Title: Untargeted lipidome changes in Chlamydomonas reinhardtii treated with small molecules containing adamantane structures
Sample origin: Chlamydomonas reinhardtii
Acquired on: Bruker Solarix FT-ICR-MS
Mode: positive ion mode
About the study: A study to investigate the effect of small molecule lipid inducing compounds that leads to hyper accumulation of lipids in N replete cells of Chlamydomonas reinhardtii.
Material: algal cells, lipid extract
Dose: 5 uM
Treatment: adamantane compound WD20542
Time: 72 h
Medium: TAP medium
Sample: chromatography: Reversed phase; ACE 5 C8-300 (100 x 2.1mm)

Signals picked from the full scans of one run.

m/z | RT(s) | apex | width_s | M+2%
1944.820 | 497 | 2.7e6 | 4 | -
1936.371 | 499 | 5.6e6 | 3 | -
1932.197 | 499 | 5.0e6 | 3 | -
646.204 | 500 | 2.7e6 | 3 | -
646.144 | 500 | 2.5e6 | 7 | -
646.609 | 500 | 2.1e6 | 8 | -
645.678 | 500 | 1.8e6 | 8 | -
1923.924 | 503 | 2.7e6 | 5 | -
645.663 | 508 | 1.9e6 | 7 | -
646.130 | 512 | 2.4e6 | 7 | -
1928.084 | 512 | 4.2e6 | 9 | -
1936.414 | 513 | 5.4e6 | 9 | -
1944.818 | 514 | 2.8e6 | 9 | -
1940.606 | 515 | 4.5e6 | 9 | -
646.356 | 515 | 2.1e6 | 7 | -
646.334 | 515 | 1.8e6 | 3 | -
1923.946 | 517 | 3.0e6 | 9 | -
1940.580 | 521 | 4.6e6 | 12 | -
645.813 | 521 | 2.0e6 | 9 | -
1923.915 | 529 | 3.0e6 | 21 | -
1932.204 | 529 | 5.1e6 | 34 | -
1928.058 | 531 | 4.1e6 | 12 | -
646.705 | 531 | 2.0e6 | 4 | -
1928.036 | 533 | 4.3e6 | 3 | -
646.227 | 537 | 2.1e6 | 6 | -
646.167 | 537 | 2.7e6 | 5 | -
1932.168 | 539 | 5.1e6 | 11 | -
1923.875 | 539 | 2.9e6 | 9 | -
1936.331 | 540 | 5.6e6 | 7 | -
1944.736 | 540 | 2.8e6 | 7 | -
1936.371 | 541 | 5.6e6 | 17 | -
646.197 | 549 | 2.1e6 | 3 | -
1923.904 | 551 | 2.9e6 | 9 | -
646.160 | 551 | 2.1e6 | 5 | -
1928.043 | 551 | 4.2e6 | 17 | -
1944.772 | 551 | 2.9e6 | 21 | -
646.193 | 556 | 2.6e6 | 5 | -
1936.333 | 557 | 5.6e6 | 7 | -
1928.003 | 557 | 4.4e6 | 7 | -
646.005 | 572 | 2.6e6 | 6 | -
646.038 | 575 | 2.6e6 | 6 | -
646.048 | 580 | 2.6e6 | 4 | -
645.578 | 580 | 2.1e6 | 4 | -
1932.187 | 586 | 5.1e6 | 53 | -
646.071 | 587 | 2.4e6 | 4 | -
645.607 | 587 | 1.9e6 | 5 | -
1923.894 | 588 | 3.0e6 | 53 | -
646.118 | 589 | 2.2e6 | 7 | -
645.654 | 589 | 1.8e6 | 7 | -
1936.360 | 590 | 5.6e6 | 53 | -
645.677 | 591 | 2.2e6 | 3 | -
646.643 | 591 | 1.8e6 | 5 | -
764.897 | 593 | 1.9e6 | 6 | -
1940.554 | 601 | 4.7e6 | 53 | -
646.045 | 603 | 2.9e6 | 6 | -
646.509 | 603 | 2.2e6 | 9 | -
646.068 | 605 | 2.6e6 | 5 | -
646.017 | 609 | 2.6e6 | 8 | -
646.482 | 609 | 2.0e6 | 7 | -
645.551 | 609 | 2.0e6 | 5 | -
646.037 | 610 | 2.0e6 | 5 | -
645.989 | 611 | 2.4e6 | 5 | -
646.135 | 613 | 2.4e6 | 3 | -
646.077 | 613 | 2.1e6 | 9 | -
1940.582 | 615 | 4.6e6 | 19 | -
646.105 | 615 | 2.1e6 | 6 | -
1936.389 | 617 | 5.8e6 | 21 | -
1932.181 | 617 | 5.1e6 | 11 | -
1944.795 | 618 | 2.8e6 | 19 | -
1936.350 | 619 | 5.6e6 | 7 | -
1923.882 | 619 | 3.0e6 | 7 | -
1932.219 | 625 | 5.1e6 | 19 | -
1928.059 | 627 | 4.2e6 | 19 | -
1923.919 | 628 | 3.0e6 | 11 | -
646.101 | 630 | 2.4e6 | 5 | -
646.611 | 633 | 2.0e6 | 7 | -
1940.574 | 634 | 4.5e6 | 10 | -
1928.057 | 634 | 4.1e6 | 10 | -
1932.182 | 637 | 5.2e6 | 13 | -
646.029 | 637 | 1.9e6 | 3 | -
1932.199 | 639 | 5.1e6 | 17 | -
646.084 | 639 | 1.9e6 | 8 | -
1936.385 | 639 | 5.5e6 | 10 | -
1940.547 | 640 | 4.7e6 | 13 | -
646.510 | 643 | 1.8e6 | 7 | -
646.582 | 644 | 1.9e6 | 4 | -
1928.018 | 646 | 4.2e6 | 5 | -
1923.902 | 647 | 2.9e6 | 17 | -
1944.739 | 648 | 2.9e6 | 3 | -
646.145 | 648 | 2.6e6 | 5 | -
646.613 | 648 | 2.0e6 | 6 | -
1940.542 | 649 | 4.5e6 | 5 | -
1928.080 | 652 | 4.1e6 | 22 | -
1923.943 | 655 | 2.9e6 | 22 | -
646.175 | 656 | 2.7e6 | 5 | -
645.709 | 656 | 1.8e6 | 5 | -
1932.236 | 660 | 5.1e6 | 22 | -
1944.811 | 660 | 2.9e6 | 22 | -
1940.602 | 666 | 4.6e6 | 22 | -
645.582 | 668 | 2.3e6 | 5 | -
646.046 | 670 | 2.9e6 | 5 | -
1940.625 | 674 | 4.6e6 | 15 | -
1944.842 | 677 | 2.9e6 | 11 | -
1923.965 | 679 | 2.9e6 | 15 | -
1936.432 | 680 | 5.6e6 | 15 | -
1932.259 | 684 | 5.0e6 | 15 | -
646.074 | 688 | 2.2e6 | 7 | -
646.114 | 694 | 3.0e6 | 3 | -
1923.890 | 697 | 3.0e6 | 17 | -
1932.179 | 700 | 5.2e6 | 16 | -
1936.374 | 701 | 5.8e6 | 54 | -
646.111 | 707 | 2.5e6 | 6 | -
646.582 | 707 | 2.0e6 | 4 | -
646.143 | 710 | 2.7e6 | 7 | -
645.676 | 710 | 2.2e6 | 7 | -
646.098 | 711 | 2.1e6 | 5 | -
1932.207 | 714 | 5.2e6 | 43 | -
646.167 | 714 | 2.3e6 | 5 | -
645.700 | 714 | 1.8e6 | 5 | -
646.655 | 720 | 1.8e6 | 5 | -
1928.045 | 727 | 4.4e6 | 54 | -
1944.783 | 734 | 3.0e6 | 43 | -
1940.566 | 738 | 4.7e6 | 54 | -
646.426 | 740 | 2.0e6 | 4 | -
1923.912 | 742 | 3.0e6 | 37 | -
646.437 | 744 | 2.1e6 | 7 | -
1940.611 | 746 | 4.5e6 | 11 | -
1928.090 | 746 | 4.2e6 | 11 | -
646.463 | 746 | 2.5e6 | 5 | -
1936.416 | 754 | 5.6e6 | 36 | -
1932.242 | 759 | 5.2e6 | 36 | -
646.402 | 762 | 2.3e6 | 8 | -
646.331 | 762 | 2.1e6 | 4 | -
1923.951 | 764 | 2.9e6 | 11 | -
1932.216 | 764 | 5.0e6 | 7 | -
1923.926 | 766 | 2.9e6 | 18 | -
1936.389 | 768 | 5.9e6 | 7 | -
1940.578 | 768 | 4.7e6 | 6 | -
1928.092 | 769 | 4.1e6 | 7 | -
1940.599 | 771 | 4.8e6 | 21 | -
1944.808 | 771 | 3.0e6 | 21 | -
646.457 | 772 | 2.7e6 | 5 | -
646.925 | 772 | 2.3e6 | 5 | -
645.991 | 772 | 2.0e6 | 5 | -
629.188 | 774 | 1.9e6 | 14 | -
1928.068 | 776 | 4.2e6 | 12 | -
646.554 | 778 | 2.7e6 | 6 | -
646.606 | 780 | 2.5e6 | 3 | -
646.139 | 780 | 2.0e6 | 8 | -
1936.419 | 784 | 5.8e6 | 13 | -
1940.570 | 785 | 4.6e6 | 7 | -
1932.245 | 788 | 5.1e6 | 13 | -
1932.205 | 788 | 5.2e6 | 7 | -
1944.821 | 790 | 2.8e6 | 13 | -
1923.953 | 790 | 2.8e6 | 15 | -
1936.447 | 793 | 5.6e6 | 3 | -
1944.849 | 793 | 2.8e6 | 3 | -
1932.273 | 793 | 5.0e6 | 3 | -
1928.132 | 799 | 4.3e6 | 9 | -
646.452 | 799 | 2.7e6 | 3 | -
645.986 | 799 | 2.0e6 | 3 | -
646.823 | 803 | 2.0e6 | 5 | -
1940.704 | 806 | 4.5e6 | 7 | -
646.481 | 806 | 2.5e6 | 5 | -
646.367 | 808 | 1.8e6 | 7 | -
1932.340 | 809 | 5.0e6 | 6 | -
1944.916 | 809 | 2.9e6 | 7 | -
1924.026 | 811 | 2.9e6 | 10 | -
1944.927 | 819 | 2.9e6 | 8 | -
646.516 | 819 | 2.4e6 | 4 | -
646.488 | 821 | 2.3e6 | 7 | -
1932.348 | 822 | 5.1e6 | 8 | -
1924.056 | 822 | 2.9e6 | 7 | -
1936.523 | 824 | 5.6e6 | 8 | -
646.110 | 829 | 1.8e6 | 4 | -
646.419 | 835 | 2.2e6 | 5 | -
1924.015 | 844 | 2.9e6 | 25 | -
1928.110 | 845 | 4.5e6 | 19 | -
1944.874 | 845 | 2.8e6 | 8 | -
1932.296 | 850 | 5.0e6 | 8 | -
1928.139 | 850 | 4.3e6 | 8 | -
646.180 | 856 | 2.8e6 | 5 | -
646.283 | 860 | 2.1e6 | 5 | -
646.238 | 862 | 2.4e6 | 8 | -
1932.296 | 863 | 5.0e6 | 5 | -
1923.998 | 863 | 2.8e6 | 5 | -
1936.473 | 863 | 5.6e6 | 8 | -
1940.659 | 865 | 4.6e6 | 5 | -
1944.870 | 865 | 2.9e6 | 5 | -
646.567 | 867 | 1.9e6 | 7 | -
646.145 | 869 | 2.2e6 | 6 | -
1932.331 | 871 | 5.1e6 | 13 | -
1924.036 | 872 | 2.9e6 | 13 | -
1936.470 | 879 | 5.7e6 | 12 | -
646.642 | 880 | 2.0e6 | 5 | -
1924.021 | 883 | 2.9e6 | 4 | -
1944.875 | 887 | 2.9e6 | 12 | -
1928.116 | 895 | 4.3e6 | 8 | -
1940.637 | 897 | 4.6e6 | 11 | -
1923.981 | 897 | 2.9e6 | 8 | -
646.138 | 897 | 1.8e6 | 7 | -
1932.276 | 898 | 4.9e6 | 8 | -
1923.927 | 900 | 3.1e6 | 21 | -
854.525 | 901 | 2.2e6 | 21 | -
722.428 | 904 | 2.6e6 | 25 | -
854.479 | 904 | 1.9e6 | 21 | -
810.503 | 905 | 2.9e6 | 23 | -
810.410 | 905 | 1.9e6 | 24 | -
766.482 | 905 | 3.4e6 | 24 | -
766.448 | 905 | 2.5e6 | 22 | -
766.399 | 905 | 2.0e6 | 22 | -
1932.224 | 906 | 5.2e6 | 21 | -
678.440 | 906 | 3.0e6 | 26 | -
1944.819 | 906 | 2.8e6 | 9 | -
810.470 | 907 | 2.0e6 | 12 | -
722.487 | 907 | 1.8e6 | 24 | -
634.417 | 908 | 3.3e6 | 21 | -
678.416 | 908 | 2.9e6 | 24 | -
634.395 | 908 | 2.7e6 | 23 | -
678.375 | 908 | 2.1e6 | 22 | -
722.388 | 908 | 2.0e6 | 23 | -
766.511 | 908 | 1.8e6 | 23 | -
722.462 | 909 | 3.3e6 | 23 | -
678.462 | 909 | 1.9e6 | 23 | -
1944.787 | 912 | 2.9e6 | 21 | -
1940.584 | 922 | 4.6e6 | 27 | -
646.089 | 924 | 2.7e6 | 6 | -
645.623 | 924 | 2.1e6 | 8 | -
1932.222 | 927 | 5.0e6 | 15 | -
1940.600 | 938 | 4.6e6 | 21 | -
1932.208 | 940 | 5.1e6 | 17 | -
1928.019 | 940 | 4.2e6 | 7 | -
1944.760 | 940 | 2.8e6 | 7 | -
645.704 | 941 | 2.7e6 | 3 | -
1928.061 | 943 | 4.2e6 | 27 | -
645.830 | 944 | 2.1e6 | 7 | -
1923.920 | 945 | 2.8e6 | 8 | -
1944.806 | 947 | 2.8e6 | 34 | -
1936.354 | 954 | 5.6e6 | 4 | -
646.130 | 954 | 2.0e6 | 5 | -
645.667 | 955 | 2.5e6 | 5 | -
645.202 | 955 | 1.9e6 | 5 | -
1928.009 | 956 | 4.4e6 | 9 | -
645.627 | 957 | 2.6e6 | 3 | -
1932.165 | 958 | 5.2e6 | 9 | -
1936.362 | 960 | 5.5e6 | 21 | -
1944.767 | 960 | 2.9e6 | 21 | -
645.724 | 967 | 2.3e6 | 6 | -
646.188 | 967 | 1.8e6 | 6 | -
645.794 | 969 | 2.7e6 | 4 | -
1932.202 | 970 | 5.0e6 | 11 | -
609.187 | 970 | 2.8e6 | 13 | -
609.258 | 970 | 2.7e6 | 14 | -
609.237 | 971 | 3.9e6 | 12 | -
1202.429 | 971 | 3.6e6 | 14 | -
1201.214 | 972 | 2.2e6 | 15 | -
1201.322 | 972 | 1.8e6 | 13 | -
1201.425 | 974 | 5.3e6 | 13 | -
1928.045 | 974 | 4.2e6 | 13 | -
645.202 | 976 | 2.0e6 | 3 | -
1203.431 | 976 | 1.9e6 | 5 | -
594.234 | 976 | 4.5e6 | 4 | -
1923.890 | 983 | 3.0e6 | 4 | -
595.254 | 983 | 1.8e6 | 12 | -
1932.186 | 984 | 5.1e6 | 4 | -
1940.553 | 984 | 4.6e6 | 4 | -
593.165 | 984 | 2.4e6 | 19 | -
592.748 | 984 | 2.0e6 | 9 | -
296.627 | 984 | 2.5e6 | 21 | -
1186.332 | 985 | 6.4e6 | 9 | -
592.697 | 985 | 5.9e6 | 15 | -
1944.745 | 985 | 2.7e6 | 7 | -
592.738 | 985 | 2.1e6 | 6 | -
646.053 | 986 | 2.1e6 | 12 | -
594.237 | 986 | 7.5e6 | 7 | -
594.251 | 987 | 7.6e6 | 20 | -
645.199 | 990 | 1.9e6 | 3 | -
645.592 | 992 | 2.6e6 | 3 | -
645.128 | 992 | 2.0e6 | 4 | -
645.618 | 994 | 2.9e6 | 7 | -
645.647 | 994 | 2.8e6 | 8 | -
645.181 | 998 | 2.1e6 | 9 | -
646.111 | 998 | 2.0e6 | 7 | -
1940.523 | 1000 | 4.5e6 | 18 | -
1944.733 | 1000 | 2.8e6 | 15 | -
646.047 | 1002 | 2.1e6 | 5 | -
645.118 | 1002 | 2.0e6 | 3 | -
1932.153 | 1002 | 5.0e6 | 33 | -
1923.851 | 1005 | 3.1e6 | 14 | -
1944.756 | 1006 | 2.8e6 | 7 | -
1927.995 | 1008 | 4.2e6 | 13 | -
1940.543 | 1009 | 4.5e6 | 7 | -
1944.720 | 1014 | 2.8e6 | 5 | -
1940.510 | 1016 | 4.6e6 | 5 | -
1923.883 | 1019 | 2.9e6 | 12 | -
646.092 | 1034 | 1.9e6 | 5 | -
646.004 | 1036 | 2.0e6 | 6 | -
764.060 | 1038 | 2.0e6 | 5 | -
1932.214 | 1039 | 5.1e6 | 64 | -
1940.581 | 1040 | 4.7e6 | 66 | -
645.635 | 1044 | 2.3e6 | 11 | -
1936.391 | 1045 | 5.6e6 | 61 | -
645.582 | 1046 | 2.8e6 | 7 | -
645.118 | 1046 | 2.2e6 | 7 | -
645.540 | 1046 | 1.8e6 | 3 | -
637.270 | 1051 | 1.8e6 | 16 | -
1923.919 | 1053 | 2.9e6 | 61 | -
646.173 | 1055 | 2.9e6 | 5 | -
646.572 | 1057 | 2.1e6 | 5 | -
646.072 | 1060 | 2.3e6 | 9 | -
601.395 | 1068 | 4.9e6 | 10 | -
645.431 | 1070 | 2.1e6 | 4 | -
601.372 | 1073 | 4.9e6 | 3 | -
583.370 | 1074 | 2.1e6 | 17 | -
583.385 | 1075 | 1.9e6 | 6 | -
567.378 | 1075 | 2.9e6 | 19 | -
645.790 | 1077 | 2.2e6 | 8 | -
602.375 | 1079 | 2.5e6 | 6 | -
1928.057 | 1080 | 4.3e6 | 66 | -
601.395 | 1081 | 7.6e6 | 20 | 16
583.371 | 1083 | 1.8e6 | 16 | -
601.413 | 1083 | 4.5e6 | 30 | -
300.693 | 1083 | 3.5e6 | 28 | -
645.725 | 1083 | 2.2e6 | 7 | -
650.428 | 1085 | 1.8e6 | 26 | -
601.344 | 1085 | 5.4e6 | 29 | -
602.417 | 1085 | 2.0e6 | 27 | -
1944.793 | 1090 | 2.9e6 | 66 | -
645.207 | 1090 | 1.8e6 | 5 | -
762.471 | 1094 | 2.1e6 | 11 | -
645.847 | 1095 | 2.6e6 | 5 | -
645.792 | 1095 | 2.1e6 | 3 | -
762.458 | 1095 | 1.8e6 | 11 | -
645.821 | 1097 | 2.9e6 | 5 | -
1932.223 | 1098 | 5.1e6 | 6 | -
1944.799 | 1098 | 3.0e6 | 6 | -
1940.617 | 1099 | 4.5e6 | 5 | -
645.877 | 1099 | 2.3e6 | 3 | -
645.902 | 1099 | 2.1e6 | 3 | -
1944.827 | 1101 | 2.8e6 | 5 | -
1936.423 | 1102 | 5.5e6 | 5 | -
645.912 | 1104 | 1.8e6 | 7 | -
1928.076 | 1106 | 4.2e6 | 9 | -
1940.604 | 1109 | 4.5e6 | 7 | -
645.843 | 1109 | 2.5e6 | 7 | -
1923.952 | 1116 | 2.9e6 | 35 | -
1940.618 | 1119 | 4.6e6 | 25 | -
1944.831 | 1121 | 2.8e6 | 23 | -
1932.252 | 1125 | 5.2e6 | 26 | -
1928.093 | 1125 | 4.2e6 | 22 | -
645.804 | 1128 | 2.0e6 | 4 | -
783.416 | 1132 | 2.6e6 | 18 | -
1936.427 | 1133 | 5.6e6 | 26 | -
646.333 | 1135 | 1.9e6 | 4 | -
1928.067 | 1141 | 4.2e6 | 23 | -
645.487 | 1142 | 2.6e6 | 5 | -
764.484 | 1143 | 1.9e6 | 17 | -
645.067 | 1147 | 2.2e6 | 6 | -
1923.899 | 1147 | 3.0e6 | 9 | -
645.570 | 1149 | 2.5e6 | 7 | -
585.353 | 1151 | 2.0e6 | 18 | -
585.419 | 1151 | 2.0e6 | 19 | -
645.977 | 1151 | 2.2e6 | 5 | -
585.386 | 1152 | 2.8e6 | 21 | -
585.403 | 1153 | 2.9e6 | 17 | -
645.536 | 1153 | 2.8e6 | 2 | -
1944.803 | 1153 | 2.9e6 | 20 | -
776.511 | 1156 | 3.0e6 | 7 | -
776.483 | 1157 | 7.1e6 | 12 | -
776.395 | 1157 | 3.4e6 | 13 | -
645.599 | 1157 | 2.7e6 | 8 | -
388.233 | 1157 | 2.3e6 | 12 | -
776.447 | 1158 | 4.0e6 | 14 | -
646.066 | 1159 | 2.2e6 | 6 | -
1936.413 | 1161 | 5.6e6 | 4 | -
601.375 | 1161 | 2.1e6 | 9 | -
735.388 | 1161 | 1.8e6 | 13 | -
734.339 | 1161 | 3.1e6 | 12 | -
734.417 | 1162 | 5.4e6 | 13 | -
367.201 | 1162 | 1.9e6 | 12 | -
734.443 | 1163 | 2.8e6 | 11 | -
601.395 | 1163 | 2.3e6 | 29 | -
646.024 | 1163 | 2.0e6 | 5 | -
1923.996 | 1164 | 2.8e6 | 14 | -
1940.661 | 1167 | 4.5e6 | 14 | -
1928.135 | 1169 | 4.3e6 | 14 | -
646.042 | 1170 | 1.8e6 | 3 | -
1932.292 | 1171 | 5.1e6 | 14 | -
1944.882 | 1171 | 2.8e6 | 9 | -
645.539 | 1173 | 2.6e6 | 3 | -
645.073 | 1173 | 1.9e6 | 3 | -
1923.973 | 1178 | 2.9e6 | 5 | -
1944.847 | 1178 | 2.8e6 | 5 | -
1944.880 | 1182 | 3.0e6 | 7 | -
645.652 | 1185 | 2.7e6 | 3 | -
646.053 | 1187 | 1.9e6 | 4 | -
1936.475 | 1187 | 5.6e6 | 7 | -
1940.668 | 1187 | 4.6e6 | 7 | -
1928.144 | 1187 | 4.4e6 | 7 | -
1940.688 | 1189 | 4.5e6 | 47 | -
